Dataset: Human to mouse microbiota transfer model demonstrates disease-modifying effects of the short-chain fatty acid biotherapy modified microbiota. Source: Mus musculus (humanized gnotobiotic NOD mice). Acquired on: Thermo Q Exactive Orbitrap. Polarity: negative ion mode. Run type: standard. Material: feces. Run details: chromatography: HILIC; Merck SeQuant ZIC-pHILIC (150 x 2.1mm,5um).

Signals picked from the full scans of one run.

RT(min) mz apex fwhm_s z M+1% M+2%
25.92 178.951 8.8e4 388 - - -
25.92 150.959 4.7e4 210 - - -
25.92 361.839 3.6e4 40 - - -
25.95 90.981 3.2e4 8 - - -
25.97 94.964 1.2e5 385 - - -
25.97 382.816 5.4e4 47 - - -
25.97 288.901 3.3e4 208 - - -
25.97 90.966 3.2e4 9 - - -
25.99 241.895 7.7e4 129 - - -
25.99 510.773 3.7e4 68 - - -
26.00 261.891 6.1e4 113 - - -
26.02 290.867 4.9e4 99 - - -
26.02 506.765 3.4e4 24 - - -
26.02 413.808 3.4e4 72 - - -
26.02 311.866 3.1e4 61 - - -
26.04 295.378 3.3e4 101 - - -
26.05 332.842 9.2e4 210 - - -
26.05 222.930 8.6e4 168 - - -
26.05 199.910 6.2e4 70 - - -
26.05 160.936 5.0e4 198 - - -
26.05 269.880 4.7e4 89 - - -
26.05 274.881 4.5e4 23 - - -
26.05 498.777 3.4e4 26 - - -
26.05 254.888 3.0e4 10 - - -
26.05 365.843 3.0e4 64 - - -
26.07 100.004 1.4e5 46 - - -
26.07 343.838 4.6e4 49 - - -
26.07 90.019 3.1e4 42 - - -
26.08 272.864 4.0e4 250 - - -
26.08 90.965 3.4e4 72 - - -
26.12 580.740 3.3e4 36 - - -
26.15 92.975 3.5e4 168 - - -
26.16 238.907 1.1e5 189 - - -
26.16 497.779 4.4e4 100 - - -
26.16 298.874 3.0e4 8 - - -
26.18 519.770 3.8e4 19 - - -
26.18 85.004 3.0e4 29 - - -
26.21 396.827 5.8e4 159 - - -
26.21 184.938 3.9e4 133 - - -
26.21 203.929 3.1e4 57 - - -
26.21 132.984 3.0e4 336 - - -
26.23 440.818 3.3e4 86 - - -
26.23 90.979 3.1e4 7 - - -
26.25 398.829 3.2e4 34 - - -
26.28 426.812 3.1e4 11 - - -
26.28 499.776 3.0e4 60 - - -
26.29 230.911 7.7e4 226 - - -
26.29 90.977 4.1e4 34 - - -
26.29 208.929 3.9e4 65 - - -
26.31 488.780 5.3e4 96 - - -
26.31 572.753 3.6e4 59 - - -
26.34 299.857 5.8e4 127 - - -
26.36 352.839 8.9e4 222 - - -
26.36 459.800 3.1e4 18 - - -
26.38 133.018 4.0e4 112 - - -
26.38 231.914 3.4e4 31 - - -
26.39 118.966 1.4e5 179 - - -
26.39 245.902 3.4e4 54 - - -
26.41 328.364 3.1e4 174 - - -
26.41 263.888 3.1e4 11 - - -
26.42 196.936 1.1e5 476 - - -
26.42 562.754 3.4e4 15 - - -
26.44 603.743 3.2e4 28 - - -
26.46 188.954 1.4e5 392 - - -
26.46 90.965 3.8e4 33 - - -
26.46 90.961 3.6e4 19 - - -
26.46 522.778 3.3e4 16 - - -
26.46 90.977 3.2e4 8 - - -
26.47 294.877 1.3e5 360 - - -
26.49 397.833 7.5e4 106 - - -
26.49 158.976 6.7e4 420 - - -
26.49 92.967 3.9e4 408 - - -
26.49 339.871 3.4e4 23 - - -
26.50 208.915 5.4e4 117 - - -
26.52 346.877 7.9e4 109 - - -
26.52 558.750 4.3e4 85 - - -
26.52 439.815 3.2e4 74 - - -
26.55 94.993 9.5e4 21 - - -
26.55 174.941 4.1e4 135 - - -
26.55 424.802 3.5e4 15 - - -
26.55 634.729 3.0e4 30 - - -
26.57 508.775 6.0e4 29 - - -
26.57 389.847 3.2e4 49 - - -
26.59 200.933 6.9e4 248 - - -
26.59 291.869 5.9e4 106 - - -
26.60 561.757 4.0e4 88 - - -
26.62 314.880 6.4e4 352 - - -
26.63 394.824 5.2e4 45 - - -
26.63 90.982 3.8e4 10 - - -
26.65 211.917 9.3e4 366 - - -
26.65 622.728 3.2e4 12 - - -
26.68 459.800 3.1e4 9 - - -
26.70 130.964 3.8e4 106 - - -
26.70 505.767 3.5e4 15 - - -
26.73 340.872 4.1e4 119 - - -
26.75 90.977 3.4e4 25 - - -
26.75 604.743 3.1e4 5 - - -
26.76 317.882 3.7e4 30 - - -
26.76 489.788 3.0e4 22 - - -
26.78 553.768 4.2e4 39 - - -
26.78 514.792 3.3e4 17 - - -
26.80 380.848 5.8e4 46 - - -
26.80 491.789 5.3e4 24 - - -
26.80 417.830 3.6e4 23 - - -
26.83 90.980 5.0e4 23 - - -
26.83 591.736 3.9e4 37 - - -
26.83 234.908 3.2e4 97 - - -
26.83 644.716 3.1e4 20 - - -
26.84 90.977 3.6e4 20 - - -
26.86 405.821 8.9e4 129 - - -
26.86 366.844 5.4e4 48 - - -
26.86 550.761 4.4e4 65 - - -
26.86 533.774 4.3e4 24 - - -
26.86 661.704 3.0e4 15 - - -
26.88 438.807 8.6e4 44 - - -
26.88 480.792 5.5e4 26 - - -
26.88 503.795 4.5e4 17 - - -
26.88 485.772 3.0e4 160 - - -
26.88 90.966 3.0e4 17 - - -
26.89 410.824 6.3e4 25 - - -
26.91 441.815 6.6e4 35 - - -
26.91 350.869 6.2e4 43 - - -
26.91 245.404 3.8e4 17 - - -
26.91 367.856 3.3e4 28 - - -
26.91 369.849 3.2e4 28 - - -
26.92 636.729 3.0e4 18 - - -
26.94 391.842 7.0e4 34 - - -
26.94 400.841 5.4e4 24 - - -
26.94 453.825 4.9e4 17 - - -
26.94 614.739 3.9e4 7 - - -
26.96 347.859 1.0e5 86 2 38 -
26.96 419.823 4.2e4 111 - - -
26.96 594.743 4.1e4 58 - - -
26.96 449.802 3.7e4 118 - - -
26.96 102.989 3.4e4 194 - - -
26.96 389.847 3.2e4 6 - - -
26.96 90.965 3.0e4 11 - - -
26.97 355.848 1.5e5 396 - - -
26.97 483.800 4.6e4 44 - - -
26.97 291.895 4.6e4 14 - - -
26.97 263.887 3.0e4 11 - - -
26.99 358.856 1.4e5 32 - - -
26.99 408.830 9.4e4 47 - - -
26.99 341.868 7.0e4 30 - - -
26.99 511.785 6.7e4 15 - - -
26.99 461.812 6.2e4 24 - - -
26.99 433.827 3.8e4 35 - - -
26.99 316.868 3.4e4 62 - - -
26.99 519.771 3.2e4 21 - - -
27.01 300.894 4.3e4 20 - - -
27.01 116.950 4.2e4 461 - - -
27.01 90.961 4.1e4 18 - - -
27.01 399.829 3.5e4 30 - - -
27.01 603.742 3.4e4 24 - - -
27.01 486.810 3.4e4 10 - - -
27.02 411.838 6.5e4 29 - - -
27.02 375.844 6.1e4 6 - - -
27.02 434.843 6.0e4 33 - - -
27.02 361.864 5.4e4 12 - - -
27.02 544.770 4.3e4 24 - - -
27.02 368.871 3.7e4 16 - - -
27.02 412.848 3.3e4 71 - - -
27.02 611.731 3.0e4 11 - - -
27.04 528.772 3.1e4 21 - - -
27.05 280.873 5.1e4 7 - - -
27.07 142.917 1.4e5 21 - - -
27.07 140.919 1.4e5 19 - - -
27.07 174.909 7.7e4 8 - - -
27.07 182.923 3.9e4 11 - - -
27.08 110.934 4.8e4 7 - - -
27.08 247.990 4.1e4 6 - - -
27.10 110.025 1.1e5 19 - - -
27.10 108.937 1.0e5 11 - - -
27.10 164.035 5.9e4 24 - - -
27.10 144.030 5.7e4 69 - - -
27.10 85.004 5.6e4 10 - - -
27.10 103.004 5.6e4 39 - - -
27.10 329.153 4.1e4 7 - - -
27.10 130.051 4.0e4 21 - - -
27.10 176.905 3.8e4 6 - - -
27.10 157.976 3.3e4 4 - - -
27.10 158.127 3.0e4 9 - - -
27.12 128.035 1.4e5 11 - - -
27.12 89.024 9.2e4 340 - - -
27.12 134.894 8.6e4 10 - - -
27.12 117.030 8.0e4 7 - - -
27.12 130.014 7.7e4 22 - - -
27.12 180.926 7.1e4 8 - - -
27.12 87.009 6.0e4 44 - - -
27.12 101.981 5.6e4 18 - - -
27.12 88.004 5.5e4 11 - - -
27.12 90.019 5.4e4 12 - - -
27.12 240.881 4.2e4 8 - - -
27.12 168.980 4.2e4 10 - - -
27.12 224.165 3.7e4 7 - - -
27.12 132.030 3.5e4 13 - - -
27.12 246.898 3.0e4 8 - - -
27.13 112.004 1.3e5 25 - - -
27.13 115.015 1.3e5 10 - - -
27.13 356.171 1.1e5 9 - - -
27.13 119.947 1.1e5 9 - - -
27.13 237.950 1.1e5 9 - - -
27.13 156.908 6.9e4 9 - - -
27.13 151.040 6.3e4 24 - - -
27.13 154.026 5.1e4 13 - - -
27.13 118.051 4.8e4 9 - - -
27.13 195.811 4.5e4 5 - - -
27.13 158.944 4.4e4 14 - - -
27.13 157.025 4.0e4 10 - - -
27.13 132.066 3.8e4 7 - - -
27.13 140.934 3.8e4 9 - - -
27.13 169.025 3.5e4 12 - - -
27.13 136.892 3.5e4 7 - - -
27.13 190.930 3.1e4 6 - - -
27.15 112.040 1.3e5 9 - - -
27.15 143.046 1.1e5 12 - - -
27.15 153.030 9.7e4 13 - - -
27.15 139.015 9.0e4 9 - - -
27.15 156.041 8.5e4 9 - - -
27.15 126.020 7.9e4 12 - - -
27.15 116.035 7.4e4 12 - - -
27.15 180.041 7.2e4 23 - - -
27.15 188.965 6.9e4 8 - - -
27.15 391.908 6.6e4 7 - - -
27.15 142.051 6.3e4 13 - - -
27.15 94.030 6.0e4 15 - - -
27.15 211.931 5.3e4 6 - - -
27.15 169.014 5.3e4 9 - - -
27.15 287.911 4.9e4 6 - - -
27.15 192.026 4.8e4 7 - - -
27.15 109.004 4.8e4 9 - - -
27.15 155.107 4.6e4 6 - - -
27.15 145.025 4.6e4 5 - - -
27.15 159.041 4.4e4 6 - - -
27.15 119.035 4.0e4 15 - - -
27.15 172.028 3.8e4 7 - - -
27.15 118.014 3.7e4 28 - - -
27.15 165.894 3.6e4 7 - - -
27.15 112.015 3.5e4 30 - - -
27.15 94.925 3.5e4 7 - - -
27.15 120.949 3.4e4 12 - - -
27.15 162.031 3.3e4 10 - - -
27.15 327.181 3.0e4 10 - - -
27.16 126.031 1.5e5 13 - - -
27.16 86.025 1.3e5 15 - - -
27.16 115.040 1.2e5 46 - - -
27.16 168.042 1.2e5 9 - - -
27.16 120.020 1.2e5 8 - - -
27.16 412.874 1.2e5 6 - - -
27.16 209.934 1.2e5 8 - - -
27.16 127.978 1.2e5 8 - - -
27.16 151.051 1.1e5 15 - - -
27.16 277.144 1.1e5 52 - - -
27.16 155.046 1.1e5 10 - - -
27.16 292.891 1.0e5 8 - - -
27.16 271.061 1.0e5 6 - - -
27.16 127.015 1.0e5 19 - - -
27.16 118.952 9.5e4 12 - - -
27.16 135.020 9.1e4 8 - - -
27.16 135.031 8.9e4 14 - - -
27.16 134.865 8.8e4 19 - - -
27.16 93.009 8.4e4 13 - - -
27.16 94.005 8.4e4 10 - - -
27.16 377.137 8.2e4 8 - - -
27.16 165.041 7.7e4 10 - - -
27.16 215.042 7.7e4 10 - - -
27.16 124.015 7.5e4 8 - - -
27.16 169.062 7.5e4 12 - - -
27.16 101.024 7.4e4 29 - - -
27.16 246.057 7.4e4 5 - - -
27.16 170.057 7.3e4 11 - - -
27.16 164.900 7.2e4 12 - - -
27.16 255.822 7.1e4 4 - - -
27.16 164.836 7.1e4 4 - - -
27.16 132.020 6.7e4 4 - - -
27.16 136.015 6.5e4 13 - - -
27.16 197.808 6.5e4 5 - - -
27.16 167.046 6.5e4 9 - - -
27.16 130.957 6.4e4 8 - - -
27.16 149.035 6.1e4 11 - - -
27.16 233.924 5.9e4 8 - - -
27.16 234.921 5.5e4 8 - - -
27.16 167.983 4.9e4 17 - - -
27.16 114.056 4.9e4 19 - - -
27.16 214.914 4.8e4 7 - - -
27.16 108.045 4.6e4 8 - - -
27.16 128.046 4.5e4 12 - - -
27.16 188.031 4.3e4 5 - - -
27.16 96.045 4.3e4 11 - - -
27.16 131.046 4.3e4 13 - - -
27.16 207.052 4.3e4 8 - - -
27.16 196.073 4.1e4 7 - - -
27.16 152.971 3.9e4 9 - - -
27.16 153.042 3.8e4 12 - - -
27.16 140.035 3.6e4 8 - - -
27.16 104.035 3.6e4 7 - - -
27.16 183.041 3.6e4 9 - - -
27.18 170.997 1.5e5 8 - - -
27.18 119.025 1.4e5 12 - - -
27.18 189.858 1.3e5 4 - - -
27.18 126.056 1.3e5 9 - - -
27.18 176.929 1.1e5 7 - - -
27.18 185.154 1.1e5 7 - - -
27.18 137.047 1.0e5 13 - - -
27.18 209.949 1.0e5 7 - - -
27.18 179.057 1.0e5 11 - - -
27.18 232.936 8.1e4 15 - - -
27.18 132.868 8.0e4 17 - - -
27.18 214.926 8.0e4 8 - - -
27.18 278.184 7.7e4 6 - - -
27.18 338.893 7.3e4 7 - - -
27.18 310.901 7.1e4 6 - - -
27.18 176.046 7.0e4 11 - - -
27.18 133.087 6.0e4 8 - - -
27.18 234.932 5.4e4 7 - - -
27.18 272.064 5.1e4 7 - - -
27.18 192.115 5.0e4 11 - - -
27.18 194.057 4.7e4 10 - - -
27.18 330.920 4.7e4 7 - - -
27.18 144.066 4.0e4 20 - - -
27.18 328.155 4.0e4 12 - - -
27.18 114.031 3.6e4 14 - - -
27.20 161.047 1.4e5 11 - - -
27.20 101.035 1.3e5 14 - - -
27.20 155.997 1.3e5 9 - - -
27.20 275.935 1.3e5 7 - - -
27.20 149.047 1.3e5 15 - - -
27.20 154.062 1.3e5 15 - - -
27.20 127.948 1.2e5 8 - - -
27.20 174.954 1.2e5 12 - - -
27.20 406.902 1.0e5 10 - - -
27.20 129.056 1.0e5 59 - - -
27.20 358.880 9.6e4 9 - - -
27.20 414.873 9.5e4 6 - - -
27.20 155.947 9.4e4 7 - - -
27.20 100.040 8.8e4 20 - - -
27.20 182.057 8.7e4 13 - - -
27.20 98.061 8.6e4 12 - - -
27.20 199.047 8.1e4 9 - - -
27.20 153.067 6.6e4 12 - - -
27.20 180.078 6.3e4 11 - - -
27.20 416.986 6.1e4 5 - - -
27.20 168.078 6.0e4 13 - - -
27.20 157.062 6.0e4 8 - - -
27.20 316.884 5.9e4 7 - - -
27.20 129.067 5.6e4 8 - - -
27.20 211.786 5.5e4 8 - - -
27.20 151.062 5.3e4 11 - - -
27.20 177.042 5.2e4 8 - - -
27.20 288.058 5.1e4 7 - - -
27.20 202.073 4.9e4 10 - - -
27.20 171.077 4.5e4 18 - - -
27.20 144.057 3.9e4 8 - - -
27.21 162.903 1.3e5 8 - - -
27.21 117.019 1.1e5 16 - - -
27.21 272.883 1.1e5 6 - - -
27.21 138.970 9.2e4 9 - - -
27.21 155.082 9.0e4 14 - - -
27.21 98.036 8.9e4 11 - - -
27.21 277.931 8.5e4 7 - - -
27.21 214.880 7.7e4 9 - - -
27.21 178.963 7.3e4 13 - - -
27.21 130.087 6.3e4 19 - - -
27.21 117.092 5.7e4 16 - - -
27.21 396.865 5.3e4 6 - - -
27.21 436.857 5.3e4 5 - - -
27.21 174.947 4.6e4 7 - - -
27.21 134.047 3.4e4 18 - - -
27.23 138.067 1.3e5 20 - - -
27.23 125.072 1.3e5 15 - - -
27.23 127.087 1.1e5 10 - - -
27.23 178.062 9.4e4 8 - - -
27.23 135.056 7.4e4 18 - - -
27.23 193.073 7.0e4 12 - - -
27.23 141.067 6.6e4 20 - - -
27.23 181.073 6.2e4 8 - - -
27.23 191.057 5.9e4 14 - - -
27.23 116.072 5.6e4 15 - - -
27.23 248.080 4.8e4 6 - - -
27.23 149.072 4.4e4 9 - - -
27.23 176.083 3.8e4 7 - - -
27.24 94.975 1.1e5 11 - - -
27.24 94.989 1.1e5 17 - - -
27.24 123.989 8.0e4 20 - - -
27.24 137.072 7.7e4 13 - - -
27.24 205.073 7.5e4 13 - - -
27.24 173.083 5.6e4 6 - - -
27.24 133.041 5.4e4 13 - - -
27.24 164.083 5.0e4 12 - - -
27.24 297.917 4.5e4 7 - - -
27.26 131.036 1.5e5 15 - - -
27.26 298.913 1.5e5 12 - - -
27.26 118.041 1.3e5 12 - - -
27.26 162.067 1.0e5 17 - - -
27.26 309.122 8.9e4 9 - - -
27.26 197.958 7.8e4 15 - - -
27.26 104.025 7.6e4 17 - - -
27.26 189.078 7.4e4 12 - - -
27.26 146.036 6.9e4 12 - - -
27.26 307.085 6.5e4 4 - - -
